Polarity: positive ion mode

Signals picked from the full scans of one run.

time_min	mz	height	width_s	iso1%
0.05	143.965	1.6e1	4	-
0.09	112.958	1.0e1	7	-
0.09	107.956	8.1e0	4	-
0.12	102.093	1.7e1	2	-
0.13	186.961	2.5e1	5	-
0.14	159.966	1.3e1	5	-
0.14	128.952	3.3e1	4	-
0.15	135.947	1.2e1	7	-
0.15	102.017	8.1e0	3	-
0.18	130.970	4.9e1	7	-
0.19	139.963	1.5e1	11	-
0.19	100.931	9.1e0	3	-
0.20	143.959	2.5e1	10	-
0.22	111.028	7.1e0	4	-
0.23	114.976	1.0e1	7	-
0.23	111.969	9.1e0	6	-
0.25	182.966	1.3e1	3	-
0.25	112.963	1.2e1	2	-
0.25	139.961	9.9e0	4	-
0.25	102.091	7.5e0	7	-
0.28	128.954	4.5e1	10	-
0.30	130.968	4.3e1	8	-
0.30	143.964	1.8e1	5	-
0.32	155.005	8.1e0	4	-
0.32	130.007	6.1e0	4	-
0.32	131.968	6.1e0	4	-
0.33	186.962	1.9e1	3	-
0.36	111.026	6.1e0	4	-
0.37	118.938	1.3e1	6	-
0.39	258.891	1.2e1	5	-
0.41	145.931	2.5e1	3	-
0.41	107.951	9.1e0	5	-
0.42	102.012	9.1e0	5	-
0.45	130.968	5.0e1	18	-
0.45	128.953	3.0e1	4	-
0.45	156.970	8.1e0	6	-
0.46	118.949	1.3e1	4	-
0.46	154.975	9.3e0	2	-
0.47	107.953	1.0e1	6	-
0.47	158.003	2.2e1	7	-
0.47	142.963	1.2e1	9	-
0.50	118.945	2.1e1	6	-
0.52	157.034	6.1e0	3	-
0.55	186.954	2.2e1	4	-
0.55	102.011	8.1e0	4	-
0.56	139.033	7.8e0	6	-
0.58	107.957	1.0e1	4	-
0.59	102.020	7.1e0	8	-
0.60	143.962	2.2e1	7	-
0.60	275.896	7.1e0	3	-
0.61	112.960	8.1e0	6	-
0.66	128.952	3.6e1	3	-
0.66	135.948	1.4e1	6	-
0.66	112.115	1.0e1	3	-
0.68	146.168	4.2e1	5	-
0.69	139.028	7.1e0	6	-
0.70	525.899	5.1e1	3	-
0.70	612.884	4.4e1	3	-
0.70	226.989	3.0e1	2	-
0.70	115.992	2.9e1	4	-
0.70	123.043	2.7e1	4	-
0.71	263.938	4.1e1	3	-
0.71	703.781	2.3e1	4	-
0.71	451.901	2.2e1	3	-
0.71	481.857	2.1e1	4	-
0.71	224.907	1.7e1	3	-
0.71	110.266	1.6e1	3	-
0.71	328.899	1.5e1	3	-
0.71	582.882	1.5e1	4	-
0.71	753.865	1.5e1	3	-
0.71	655.835	9.1e0	3	-
0.72	444.829	4.9e1	3	-
0.72	130.022	2.2e1	3	-
0.72	446.834	2.1e1	4	-
0.72	170.070	2.0e1	4	-
0.72	226.908	1.5e1	4	-
0.72	124.046	6.4e0	3	-
0.73	129.041	5.0e1	5	-
0.73	100.025	4.4e1	4	-
0.73	301.900	3.7e1	2	-
0.73	105.965	1.3e1	5	-
0.74	222.908	2.6e1	4	-
0.78	1302.387	5.2e1	3	-
0.78	1418.326	4.6e1	3	-
0.79	846.609	3.6e1	4	-
0.79	1288.394	5.7e1	4	-
0.79	1182.428	4.8e1	2	-
0.79	1169.438	4.3e1	3	-
0.79	1190.438	4.2e1	4	-
0.84	336.951	4.0e1	4	-
0.85	134.052	4.8e1	3	-
0.86	458.881	1.6e1	4	-
0.86	173.024	1.3e1	2	-
0.87	149.063	3.9e1	4	-
0.87	203.052	3.8e1	4	-
0.87	118.086	3.5e1	3	-
0.88	312.814	1.4e1	3	-
0.89	159.053	4.3e1	3	-
0.93	161.094	5.2e1	3	-
0.93	265.019	5.0e1	6	-
0.93	134.048	4.6e1	5	-
0.94	432.176	3.3e1	4	-
0.94	101.027	1.2e1	2	-
0.95	1227.372	4.9e1	4	-
0.95	112.051	4.6e1	3	-
0.95	542.128	3.1e1	4	-
0.96	414.046	5.0e1	4	-
0.96	740.154	3.3e1	3	-
0.96	836.133	3.3e1	5	-
0.96	525.659	2.5e1	2	-
0.96	219.097	2.3e1	5	-
0.96	175.119	2.0e1	4	-
0.96	129.021	1.1e1	3	-
0.96	275.996	5.5e1	8	-
0.96	133.063	3.9e1	5	-
0.97	797.126	2.8e1	3	-
0.97	138.058	2.5e1	7	-
0.97	777.118	2.2e1	5	-
0.97	189.039	1.4e1	6	-
0.98	859.117	5.8e1	3	-
0.98	275.992	5.5e1	7	-
1.00	494.006	1.7e1	5	-
1.01	460.203	5.3e1	4	-
1.01	553.060	2.4e1	2	-
1.01	321.957	1.9e1	3	-
1.01	495.020	4.6e1	8	-
1.01	322.980	2.6e1	3	-
1.02	265.023	3.3e1	4	-
1.02	369.908	8.4e0	4	-
1.02	175.126	8.1e0	5	-
1.04	128.953	1.6e1	4	-
1.04	490.173	1.3e1	4	-
1.04	630.955	9.1e0	6	-
1.07	291.023	1.4e1	7	-
1.08	185.012	2.1e1	8	-
1.08	533.059	1.0e1	3	-
1.08	248.986	1.0e1	8	-
1.09	113.969	1.9e1	6	-
1.10	130.051	3.2e1	10	-
1.10	113.965	1.8e1	5	-
1.10	333.957	1.6e1	7	-
1.10	143.958	1.0e1	4	-
1.11	231.973	2.1e1	3	-
1.11	189.040	2.0e1	7	-
1.11	286.918	1.2e1	5	-
1.11	159.949	9.1e0	5	-
1.12	334.963	2.4e1	6	-
1.12	127.044	1.6e1	6	-
1.12	305.011	1.1e1	5	-
1.13	157.016	2.9e1	13	-
1.13	365.107	1.7e1	3	-
1.14	363.001	2.8e1	9	-
1.14	128.034	8.1e0	2	-
1.15	115.044	1.6e1	3	-
1.16	325.045	3.0e1	5	-
1.16	159.944	1.2e1	2	-
1.16	145.964	8.1e0	3	-
1.16	105.115	7.1e0	8	-
1.17	147.075	2.1e1	5	-
1.18	131.035	8.6e0	3	-
1.19	113.962	3.1e1	5	-
1.19	227.946	7.1e0	4	-
1.20	128.956	2.2e1	8	-
1.20	147.082	1.7e1	3	-
1.20	115.035	1.5e1	3	-
1.21	102.091	1.0e1	5	-
1.22	141.960	4.7e1	19	-
1.22	334.955	7.1e0	6	-
1.24	128.951	2.2e1	7	-
1.24	143.961	1.4e1	5	-
1.24	406.997	7.1e0	3	-
1.25	275.992	1.8e1	4	-
1.25	383.070	1.4e1	6	-
1.25	114.969	8.1e0	5	-
1.25	202.957	7.1e0	3	-
1.26	172.004	6.1e0	3	-
1.27	152.059	5.2e1	6	-
1.27	133.060	8.1e0	5	-
1.29	101.026	1.4e1	5	-
1.29	127.040	1.3e1	9	-
1.29	495.023	1.1e1	4	-
1.30	136.062	5.8e1	3	-
1.30	261.054	1.8e1	2	-
1.31	158.012	8.1e0	4	-
1.32	161.092	4.4e1	3	-
1.33	113.968	3.2e1	11	-
1.33	451.038	1.0e1	5	-
1.34	382.073	6.1e0	4	-
1.34	158.962	3.0e1	13	-
1.34	130.966	2.1e1	11	-
1.34	147.072	9.1e0	4	-
1.35	275.993	1.6e1	4	-
1.35	350.961	8.1e0	4	-
1.36	117.937	9.2e0	8	-
1.36	401.974	6.1e0	4	-
1.37	242.990	5.6e1	4	-
1.37	148.062	1.5e1	3	-
1.37	465.972	1.3e1	3	-
1.37	127.039	1.3e1	5	-
1.38	463.980	1.3e1	4	-
